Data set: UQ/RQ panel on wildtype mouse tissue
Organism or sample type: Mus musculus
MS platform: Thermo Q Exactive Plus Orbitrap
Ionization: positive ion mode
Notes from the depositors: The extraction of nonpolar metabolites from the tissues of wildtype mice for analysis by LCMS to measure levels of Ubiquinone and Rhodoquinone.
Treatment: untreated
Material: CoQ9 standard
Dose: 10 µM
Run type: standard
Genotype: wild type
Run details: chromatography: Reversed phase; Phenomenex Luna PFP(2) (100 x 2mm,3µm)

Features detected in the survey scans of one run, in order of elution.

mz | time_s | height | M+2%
610.6 | 567 | 1.4e4 | -
646.8 | 567 | 1.4e4 | -
629.5 | 567 | 1.3e4 | -
843.7 | 567 | 9.1e3 | -
857.7 | 567 | 1.7e4 | -
900.7 | 567 | 9.2e3 | -
782.7 | 567 | 8.7e3 | -
716.7 | 567 | 8.6e3 | -
724.5 | 567 | 8.1e3 | -
852.7 | 567 | 7.1e3 | -
668.6 | 567 | 2.4e4 | -
617.5 | 567 | 1.2e4 | -
730.7 | 567 | 1.0e4 | -
841.7 | 567 | 1.6e4 | -
697.6 | 567 | 9.6e3 | -
643.6 | 567 | 8.1e3 | -
714.7 | 567 | 1.2e4 | -
757.6 | 567 | 1.0e4 | -
770.6 | 567 | 8.5e3 | -
676.5 | 567 | 8.0e3 | -
853.7 | 567 | 7.3e3 | -
829.6 | 568 | 9.6e3 | -
682.8 | 568 | 9.0e3 | -
970.7 | 568 | 8.7e3 | -
601.5 | 568 | 1.0e4 | -
646.8 | 568 | 1.4e4 | -
745.6 | 568 | 8.9e3 | -
610.2 | 568 | 8.0e3 | -
805.6 | 568 | 7.2e3 | -
656.5 | 568 | 7.1e3 | -
638.6 | 568 | 1.7e4 | -
704.5 | 568 | 1.0e4 | -
969.7 | 568 | 9.7e3 | -
771.6 | 568 | 8.4e3 | -
621.4 | 568 | 2.8e4 | -
696.7 | 568 | 1.7e4 | -
645.5 | 568 | 9.9e3 | -
714.7 | 568 | 1.5e4 | -
782.7 | 568 | 1.4e4 | -
698.8 | 568 | 1.2e4 | -
888.7 | 568 | 1.1e4 | -
662.7 | 568 | 1.0e4 | -
700.5 | 568 | 8.8e3 | -
820.6 | 568 | 9.2e3 | -
843.7 | 568 | 8.3e3 | -
628.5 | 569 | 2.2e4 | -
758.6 | 569 | 7.3e3 | -
840.7 | 569 | 1.3e4 | -
645.5 | 569 | 1.0e4 | -
755.6 | 569 | 9.0e3 | -
815.6 | 569 | 8.6e3 | -
668.6 | 569 | 2.1e4 | -
790.6 | 569 | 8.0e3 | -
688.5 | 569 | 1.9e4 | -
730.6 | 569 | 1.1e4 | -
877.7 | 569 | 9.5e3 | -
962.7 | 569 | 8.6e3 | -
639.6 | 569 | 7.9e3 | -
628.5 | 569 | 2.2e4 | -
774.6 | 569 | 1.3e4 | -
816.6 | 569 | 9.2e3 | -
697.6 | 569 | 8.2e3 | -
698.8 | 570 | 1.1e4 | -
787.6 | 570 | 1.7e4 | -
610.6 | 570 | 1.5e4 | -
857.7 | 570 | 1.5e4 | -
638.6 | 570 | 1.4e4 | -
812.6 | 570 | 9.6e3 | -
656.5 | 570 | 7.4e3 | -
760.9 | 570 | 7.0e3 | -
646.8 | 570 | 1.4e4 | -
955.7 | 570 | 1.0e4 | -
657.5 | 570 | 1.0e4 | -
692.5 | 570 | 1.0e4 | -
782.7 | 570 | 9.1e3 | -
846.6 | 570 | 7.4e3 | -
641.6 | 570 | 7.0e3 | -
696.7 | 570 | 1.8e4 | -
832.6 | 570 | 9.0e3 | -
829.6 | 570 | 8.5e3 | -
971.7 | 570 | 7.2e3 | -
857.7 | 570 | 1.4e4 | -
714.7 | 570 | 9.5e3 | -
815.6 | 570 | 8.6e3 | -
610.6 | 570 | 1.6e4 | -
613.6 | 570 | 1.6e4 | -
657.5 | 570 | 1.0e4 | -
877.7 | 570 | 9.3e3 | -
638.6 | 571 | 1.7e4 | -
743.5 | 571 | 7.4e3 | -
803.6 | 571 | 7.1e3 | -
843.7 | 571 | 8.0e3 | -
628.5 | 571 | 2.2e4 | -
643.5 | 571 | 8.7e3 | -
636.5 | 571 | 7.1e3 | -
668.6 | 571 | 2.4e4 | -
639.6 | 571 | 7.6e3 | -
763.5 | 571 | 7.2e3 | -
696.6 | 571 | 1.7e4 | -
612.6 | 572 | 3.2e4 | -
614.8 | 572 | 2.3e4 | -
943.7 | 572 | 1.8e4 | -
646.8 | 572 | 1.8e4 | -
787.6 | 572 | 1.3e4 | -
682.8 | 572 | 1.3e4 | -
730.7 | 572 | 1.3e4 | -
850.7 | 572 | 1.0e4 | -
961.7 | 572 | 9.4e3 | -
662.7 | 572 | 9.3e3 | -
750.8 | 572 | 9.1e3 | -
964.7 | 572 | 8.5e3 | -
862.6 | 572 | 8.2e3 | -
714.5 | 572 | 7.3e3 | -
818.6 | 572 | 7.2e3 | -
714.7 | 572 | 1.1e4 | -
659.5 | 572 | 1.1e4 | -
829.6 | 572 | 8.6e3 | -
817.5 | 572 | 8.2e3 | -
975.8 | 572 | 7.9e3 | -
807.6 | 572 | 7.3e3 | -
611.6 | 572 | 7.3e3 | -
617.5 | 572 | 9.3e3 | -
952.7 | 572 | 1.2e4 | -
682.8 | 572 | 9.4e3 | -
657.5 | 573 | 1.1e4 | -
857.6 | 573 | 1.4e4 | -
684.4 | 573 | 9.8e3 | -
847.6 | 573 | 8.7e3 | -
697.6 | 573 | 8.3e3 | -
656.5 | 573 | 7.3e3 | -
638.6 | 573 | 1.6e4 | -
836.6 | 573 | 8.4e3 | -
780.6 | 573 | 7.8e3 | -
698.8 | 573 | 1.2e4 | -
719.5 | 573 | 8.3e3 | -
612.6 | 573 | 3.0e4 | -
839.7 | 573 | 1.5e4 | -
857.7 | 573 | 1.4e4 | -
773.6 | 573 | 1.2e4 | -
782.7 | 573 | 7.3e3 | -
638.6 | 573 | 1.5e4 | -
771.6 | 573 | 9.0e3 | -
714.7 | 574 | 1.1e4 | -
877.7 | 574 | 8.0e3 | -
696.6 | 574 | 1.7e4 | -
611.3 | 574 | 1.0e4 | -
656.5 | 574 | 7.3e3 | -
703.5 | 574 | 8.4e3 | -
604.6 | 574 | 2.0e4 | -
610.6 | 574 | 1.6e4 | -
667.5 | 574 | 7.7e3 | -
772.6 | 574 | 7.5e3 | -
888.7 | 574 | 7.2e3 | -
817.6 | 574 | 7.0e3 | -
773.6 | 575 | 1.3e4 | -
930.7 | 575 | 1.1e4 | -
656.5 | 575 | 8.3e3 | -
657.5 | 575 | 8.8e3 | -
970.7 | 575 | 7.9e3 | -
850.7 | 575 | 7.1e3 | -
857.7 | 575 | 1.9e4 | -
646.8 | 575 | 1.3e4 | -
730.6 | 575 | 1.1e4 | -
829.6 | 575 | 1.1e4 | -
682.8 | 575 | 1.1e4 | -
698.8 | 575 | 1.1e4 | -
831.6 | 575 | 9.2e3 | -
662.7 | 575 | 9.0e3 | -
689.5 | 575 | 8.4e3 | -
946.7 | 575 | 8.3e3 | -
641.4 | 575 | 1.6e4 | -
613.6 | 575 | 1.4e4 | -
714.7 | 575 | 1.4e4 | -
771.6 | 575 | 1.1e4 | -
804.6 | 575 | 7.2e3 | -
719.5 | 575 | 7.5e3 | -
668.6 | 576 | 2.1e4 | -
614.8 | 576 | 1.8e4 | -
657.5 | 576 | 1.3e4 | -
645.5 | 576 | 1.2e4 | -
684.4 | 576 | 8.4e3 | -
638.6 | 576 | 1.4e4 | -
696.7 | 576 | 1.6e4 | -
628.5 | 576 | 2.4e4 | -
644.5 | 576 | 2.3e4 | -
659.5 | 576 | 1.2e4 | -
661.5 | 576 | 1.1e4 | -
860.7 | 576 | 7.5e3 | -
962.7 | 576 | 7.3e3 | -
826.6 | 576 | 7.0e3 | -
681.5 | 576 | 3.1e4 | -
855.6 | 576 | 1.6e4 | -
601.5 | 576 | 9.1e3 | -
716.7 | 576 | 9.1e3 | -
817.5 | 576 | 8.9e3 | -
706.5 | 576 | 7.9e3 | -
612.6 | 577 | 3.0e4 | -
766.6 | 577 | 1.6e4 | -
774.6 | 577 | 1.3e4 | -
673.5 | 577 | 1.2e4 | -
646.7 | 577 | 1.2e4 | -
944.7 | 577 | 1.0e4 | -
697.6 | 577 | 8.3e3 | -
631.6 | 577 | 1.2e4 | -
877.7 | 577 | 9.9e3 | -
700.5 | 577 | 8.8e3 | -
668.6 | 577 | 2.1e4 | -
657.5 | 577 | 1.1e4 | -
758.6 | 577 | 7.4e3 | -
646.6 | 577 | 1.4e4 | -
730.5 | 577 | 1.4e4 | -
797.6 | 577 | 1.1e4 | -
850.7 | 577 | 9.5e3 | -
779.6 | 577 | 7.2e3 | -
682.8 | 577 | 1.1e4 | -
643.5 | 577 | 8.3e3 | -
638.6 | 577 | 1.6e4 | -
946.7 | 577 | 9.9e3 | -
801.6 | 578 | 1.7e4 | -
963.7 | 578 | 1.3e4 | -
698.8 | 578 | 1.0e4 | -
745.6 | 578 | 9.2e3 | -
828.6 | 578 | 9.0e3 | -
662.7 | 578 | 8.2e3 | -
970.7 | 578 | 7.7e3 | -
857.7 | 578 | 1.8e4 | -
841.7 | 578 | 1.7e4 | -
714.7 | 578 | 1.4e4 | -
782.7 | 578 | 1.1e4 | -
843.7 | 578 | 1.0e4 | -
957.7 | 578 | 8.6e3 | -
780.6 | 578 | 7.6e3 | -
766.8 | 578 | 7.4e3 | -
773.6 | 578 | 1.5e4 | -
610.6 | 578 | 1.5e4 | -
803.6 | 578 | 8.4e3 | -
846.6 | 578 | 8.5e3 | -
719.5 | 578 | 7.4e3 | -
787.6 | 578 | 1.7e4 | -
646.8 | 578 | 1.5e4 | -
771.6 | 578 | 1.2e4 | -
853.6 | 578 | 1.1e4 | -
730.7 | 578 | 1.0e4 | -
849.6 | 578 | 8.9e3 | -
790.6 | 578 | 7.9e3 | -
862.7 | 578 | 7.1e3 | -
625.4 | 578 | 3.1e4 | -
899.7 | 578 | 1.9e4 | -
926.7 | 578 | 1.7e4 | -
629.5 | 578 | 1.4e4 | -
716.7 | 578 | 1.2e4 | -
682.8 | 578 | 1.1e4 | -
689.5 | 578 | 1.1e4 | -
700.5 | 578 | 8.1e3 | -
672.5 | 578 | 1.9e4 | -
653.5 | 578 | 7.4e3 | -
684.4 | 578 | 7.3e3 | -
975.7 | 578 | 7.3e3 | -
848.6 | 578 | 7.0e3 | -
854.6 | 579 | 9.2e3 | -
656.5 | 579 | 8.3e3 | -
744.6 | 579 | 1.0e4 | -
614.8 | 579 | 1.2e4 | -
698.8 | 579 | 9.6e3 | -
688.5 | 579 | 1.5e4 | -
657.5 | 579 | 1.0e4 | -
779.6 | 580 | 7.4e3 | -
638.6 | 580 | 1.6e4 | -
646.8 | 580 | 1.3e4 | -
613.6 | 580 | 1.3e4 | -
965.7 | 580 | 9.4e3 | -
773.6 | 580 | 1.2e4 | -
845.6 | 580 | 9.5e3 | -
857.7 | 580 | 1.5e4 | -
730.6 | 580 | 1.4e4 | -
697.6 | 580 | 9.6e3 | -
628.5 | 580 | 2.2e4 | -
771.6 | 580 | 7.8e3 | -
969.7 | 580 | 7.5e3 | -
625.4 | 581 | 2.8e4 | -
682.8 | 581 | 7.3e3 | -
632.7 | 581 | 1.2e4 | -
611.5 | 581 | 8.5e3 | -
668.6 | 581 | 2.6e4 | -
661.5 | 581 | 1.0e4 | -
656.5 | 581 | 8.0e3 | -
714.5 | 581 | 7.0e3 | -
610.6 | 581 | 1.8e4 | -
657.4 | 581 | 8.5e3 | -
637.4 | 581 | 7.9e3 | -
766.5 | 582 | 2.1e4 | -
696.7 | 582 | 2.0e4 | -
943.7 | 582 | 1.5e4 | -
704.5 | 582 | 1.1e4 | -
730.5 | 582 | 9.9e3 | -
645.5 | 582 | 9.9e3 | -
632.7 | 582 | 7.9e3 | -
638.6 | 582 | 1.0e4 | -
657.5 | 582 | 9.8e3 | -
628.5 | 582 | 1.8e4 | -
608.4 | 582 | 1.6e4 | -
760.6 | 582 | 1.5e4 | -
744.6 | 582 | 8.4e3 | -
782.6 | 582 | 7.5e3 | -
758.6 | 582 | 7.4e3 | -
612.6 | 582 | 2.2e4 | -
601.5 | 582 | 1.8e4 | -
614.6 | 582 | 1.7e4 | -
611.7 | 582 | 1.1e4 | -
807.4 | 582 | 7.8e3 | -
652.4 | 582 | 2.0e4 | -
605.5 | 582 | 1.2e4 | -
794.6 | 582 | 1.1e4 | -
676.4 | 582 | 1.1e4 | -
624.4 | 582 | 8.9e3 | -
624.8 | 582 | 7.6e3 | -
760.6 | 582 | 2.4e4 | -
606.8 | 582 | 2.1e4 | 22
650.4 | 582 | 1.8e4 | -
675.7 | 582 | 1.2e4 | -
653.4 | 582 | 1.1e4 | -
658.8 | 582 | 2.4e4 | -
615.7 | 582 | 1.6e4 | -
888.7 | 582 | 1.3e4 | -
635.7 | 582 | 1.0e4 | -
617.5 | 582 | 7.2e3 | -
679.7 | 583 | 2.3e4 | -
686.4 | 583 | 1.8e4 | -
611.7 | 583 | 1.7e4 | -
641.4 | 583 | 1.7e4 | -
614.7 | 583 | 1.5e4 | -
870.7 | 583 | 1.5e4 | -
707.7 | 583 | 1.5e4 | -
797.6 | 583 | 1.5e4 | -
651.4 | 583 | 1.4e4 | -
770.6 | 583 | 1.2e4 | -
805.6 | 583 | 1.1e4 | -
619.7 | 583 | 1.1e4 | -
849.6 | 583 | 1.0e4 | -
729.7 | 583 | 1.0e4 | -
701.7 | 583 | 9.9e3 | -
610.7 | 583 | 9.2e3 | -
660.8 | 583 | 9.2e3 | -
692.0 | 583 | 9.0e3 | -
956.6 | 583 | 8.1e3 | -
657.5 | 583 | 7.2e3 | -
647.7 | 583 | 2.3e4 | -
676.7 | 583 | 2.2e4 | -
678.5 | 583 | 2.2e4 | -
613.7 | 583 | 2.2e4 | -
787.6 | 583 | 2.0e4 | -
601.6 | 583 | 1.8e4 | -
727.7 | 583 | 1.7e4 | -
681.6 | 583 | 1.6e4 | -
692.9 | 583 | 1.6e4 | -
605.8 | 583 | 1.5e4 | -
699.7 | 583 | 1.4e4 | -
791.6 | 583 | 1.2e4 | -
718.7 | 583 | 1.2e4 | -
771.6 | 583 | 1.2e4 | -
900.7 | 583 | 1.0e4 | -
742.7 | 583 | 1.0e4 | -
628.7 | 583 | 9.4e3 | -
637.7 | 583 | 9.4e3 | -
732.6 | 583 | 9.1e3 | -
608.7 | 583 | 9.0e3 | -
739.7 | 583 | 8.8e3 | -
752.6 | 583 | 8.2e3 | -
712.7 | 583 | 8.1e3 | -
668.2 | 583 | 7.7e3 | -
606.8 | 583 | 2.7e4 | 17
691.7 | 583 | 1.9e4 | -
662.7 | 583 | 1.8e4 | -
834.6 | 583 | 1.7e4 | -
802.6 | 583 | 1.5e4 | -
826.6 | 583 | 1.5e4 | -
783.6 | 583 | 1.4e4 | -
693.7 | 583 | 1.4e4 | -
754.7 | 583 | 1.3e4 | -
609.7 | 583 | 1.3e4 | -
747.7 | 583 | 1.3e4 | -
654.7 | 583 | 1.3e4 | -
671.7 | 583 | 1.3e4 | -
854.6 | 583 | 1.3e4 | -
795.6 | 583 | 1.3e4 | -
653.7 | 583 | 1.2e4 | -
615.6 | 583 | 1.2e4 | -
850.6 | 583 | 1.2e4 | -
851.6 | 583 | 1.2e4 | -
781.6 | 583 | 1.1e4 | -
667.7 | 583 | 1.1e4 | -
735.7 | 583 | 1.1e4 | -
656.9 | 583 | 1.0e4 | -
683.6 | 583 | 9.3e3 | -
807.5 | 583 | 9.3e3 | -
644.7 | 583 | 8.8e3 | -
602.1 | 583 | 7.8e3 | -
619.5 | 583 | 7.6e3 | -
684.3 | 583 | 7.3e3 | -
621.7 | 583 | 2.7e4 | -
